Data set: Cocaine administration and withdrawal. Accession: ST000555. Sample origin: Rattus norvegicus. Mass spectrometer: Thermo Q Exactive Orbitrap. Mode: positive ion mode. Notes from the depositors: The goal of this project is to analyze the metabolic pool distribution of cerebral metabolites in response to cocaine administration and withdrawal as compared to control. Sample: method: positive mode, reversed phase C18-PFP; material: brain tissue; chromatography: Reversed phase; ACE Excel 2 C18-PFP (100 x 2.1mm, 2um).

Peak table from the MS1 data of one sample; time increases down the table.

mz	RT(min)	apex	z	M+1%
146.2	0.52	8.9e5	-	-
164.8	0.54	5.5e5	-	-
136.9	0.55	1.1e6	-	-
220.8	0.55	4.5e5	1	21
219.9	0.55	4.3e5	-	-
138.1	0.55	3.0e5	-	-
232.8	0.55	2.3e5	-	-
178.8	0.55	2.1e5	-	-
234.8	0.55	1.8e5	-	-
122.9	0.56	7.6e6	1	15
150.9	0.56	3.4e6	1	16
105.1	0.56	1.5e6	1	14
218.8	0.56	1.5e6	-	-
139.0	0.56	5.1e5	1	6
166.9	0.56	4.8e5	-	-
119.1	0.56	3.9e5	-	-
89.2	0.56	2.8e5	-	-
166.1	0.56	2.0e5	-	-
121.1	0.56	1.7e5	-	-
103.3	0.56	5.8e5	-	-
133.0	0.56	4.5e5	1	14
147.2	0.58	3.9e6	1	8
185.1	0.60	3.0e5	-	-
510.8	0.60	1.6e5	-	-
290.9	0.61	2.3e5	-	-
358.9	0.61	1.9e5	-	-
494.8	0.61	1.8e5	1	25
169.0	0.62	5.3e5	-	-
107.1	0.62	5.2e5	-	-
191.0	0.62	4.9e5	-	-
207.0	0.62	3.2e5	-	-
274.9	0.62	2.6e5	-	-
342.8	0.62	2.5e5	-	-
258.9	0.62	2.2e5	-	-
578.8	0.62	1.7e5	1	31
194.1	0.62	3.5e5	-	-
213.1	0.63	4.5e5	-	-
84.2	0.63	2.5e5	-	-
197.3	0.63	1.7e5	-	-
100.1	0.63	1.7e5	-	-
